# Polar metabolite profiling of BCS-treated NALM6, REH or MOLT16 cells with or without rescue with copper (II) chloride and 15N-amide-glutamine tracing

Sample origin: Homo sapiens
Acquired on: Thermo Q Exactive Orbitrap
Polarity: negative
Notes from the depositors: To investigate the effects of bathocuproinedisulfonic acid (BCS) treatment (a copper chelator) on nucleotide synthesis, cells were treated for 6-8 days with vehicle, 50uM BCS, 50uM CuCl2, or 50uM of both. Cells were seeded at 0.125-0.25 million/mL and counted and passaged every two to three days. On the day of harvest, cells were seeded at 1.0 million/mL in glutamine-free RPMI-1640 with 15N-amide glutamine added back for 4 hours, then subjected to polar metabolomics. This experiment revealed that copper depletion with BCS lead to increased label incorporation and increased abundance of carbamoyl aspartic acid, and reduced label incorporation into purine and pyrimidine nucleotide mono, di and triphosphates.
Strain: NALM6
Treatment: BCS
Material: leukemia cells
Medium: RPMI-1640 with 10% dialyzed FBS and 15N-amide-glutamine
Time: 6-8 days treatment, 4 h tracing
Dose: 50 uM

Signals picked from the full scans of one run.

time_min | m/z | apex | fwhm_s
5.66 | 138.982 | 3.6e6 | 9
5.66 | 140.992 | 2.5e6 | 15
5.69 | 110.993 | 7.1e7 | 13
5.69 | 168.985 | 1.2e7 | 118
5.69 | 230.982 | 1.2e7 | 96
5.69 | 257.874 | 1.1e7 | 7
5.69 | 175.011 | 7.3e6 | 93
5.69 | 258.004 | 6.1e6 | 48
5.69 | 207.983 | 4.0e6 | 13
5.69 | 173.008 | 3.5e6 | 7
5.69 | 257.956 | 3.2e6 | 6
5.71 | 122.993 | 6.8e7 | 16
5.71 | 196.980 | 4.0e7 | 107
5.71 | 170.996 | 1.4e7 | 96
5.71 | 154.986 | 1.2e7 | 10
5.71 | 171.989 | 9.7e6 | 93
5.71 | 277.996 | 5.1e6 | 9
5.71 | 139.031 | 2.8e6 | 19
5.71 | 257.943 | 2.4e6 | 6
5.71 | 241.975 | 2.4e6 | 10
5.73 | 258.093 | 1.2e7 | 10
5.73 | 395.176 | 5.5e6 | 10
5.73 | 202.988 | 4.8e6 | 51
5.73 | 272.003 | 3.3e6 | 9
5.73 | 258.024 | 3.1e6 | 6
5.73 | 229.016 | 2.7e6 | 17
5.73 | 153.990 | 2.6e6 | 15
5.76 | 138.993 | 4.1e6 | 10
5.76 | 138.992 | 3.0e6 | 6
5.76 | 138.944 | 2.4e6 | 7
5.78 | 228.013 | 1.9e7 | 115
5.78 | 164.990 | 7.2e6 | 119
5.78 | 261.974 | 4.5e6 | 5
5.78 | 258.999 | 2.7e6 | 6
5.78 | 229.999 | 2.3e6 | 6
5.81 | 257.869 | 7.0e6 | 3
5.81 | 306.967 | 3.3e6 | 8
5.83 | 394.765 | 2.3e6 | 4
5.86 | 138.003 | 1.8e7 | 12
5.86 | 394.752 | 4.0e6 | 9
5.88 | 89.025 | 4.6e6 | 66
5.88 | 137.106 | 2.8e6 | 17
5.90 | 130.089 | 6.6e6 | 16
5.90 | 94.981 | 3.1e6 | 35
5.90 | 183.001 | 2.9e6 | 23
5.92 | 380.986 | 5.4e6 | 31
5.92 | 367.007 | 3.4e6 | 39
5.93 | 181.993 | 2.8e7 | 32
6.00 | 140.983 | 1.2e7 | 19
6.00 | 153.994 | 6.5e6 | 7
6.00 | 167.006 | 6.4e6 | 28
6.00 | 257.875 | 4.9e6 | 8
6.00 | 258.094 | 4.5e6 | 7
6.00 | 274.000 | 3.8e6 | 6
6.00 | 277.944 | 3.6e6 | 3
6.02 | 394.759 | 3.2e6 | 6
6.05 | 258.091 | 3.5e6 | 15
6.05 | 594.979 | 3.2e6 | 3
6.12 | 112.990 | 3.0e6 | 6
6.15 | 138.003 | 1.4e7 | 16
6.15 | 258.094 | 3.6e6 | 4
6.15 | 257.875 | 2.7e6 | 7
6.17 | 364.991 | 8.5e6 | 3
6.17 | 257.872 | 6.7e6 | 6
6.17 | 154.964 | 6.1e6 | 7
6.17 | 274.001 | 6.0e6 | 3
6.17 | 153.994 | 5.5e6 | 6
6.17 | 151.982 | 4.8e6 | 18
6.17 | 277.944 | 3.9e6 | 4
6.17 | 394.756 | 3.4e6 | 19
6.17 | 178.993 | 3.0e6 | 28
6.17 | 106.997 | 2.6e6 | 9
6.17 | 258.087 | 2.6e6 | 5
6.24 | 111.010 | 5.0e6 | 25
6.24 | 85.030 | 2.5e6 | 31
6.26 | 586.993 | 2.7e6 | 6
6.27 | 129.021 | 1.7e7 | 26
6.27 | 143.000 | 6.5e6 | 34
6.29 | 99.009 | 5.7e6 | 34
6.29 | 233.031 | 4.9e6 | 32
6.29 | 190.037 | 3.8e6 | 26
6.29 | 145.016 | 2.6e6 | 19
6.32 | 112.990 | 4.9e6 | 19
6.34 | 391.034 | 6.1e6 | 3
6.34 | 409.044 | 2.3e6 | 7
6.36 | 426.938 | 1.8e7 | 3
6.36 | 364.991 | 9.2e6 | 3
6.36 | 277.944 | 5.3e6 | 3
6.36 | 321.985 | 3.7e6 | 4
6.37 | 257.996 | 6.5e6 | 3
6.37 | 335.017 | 4.9e6 | 82
6.37 | 274.001 | 4.1e6 | 3
6.37 | 153.994 | 2.9e6 | 10
6.37 | 154.986 | 2.4e6 | 9
6.54 | 350.976 | 5.3e7 | 3
6.54 | 122.993 | 1.2e7 | 4
6.54 | 174.985 | 9.8e6 | 6
6.54 | 184.962 | 5.7e6 | 6
6.54 | 391.033 | 4.9e6 | 3
6.54 | 109.042 | 4.1e6 | 6
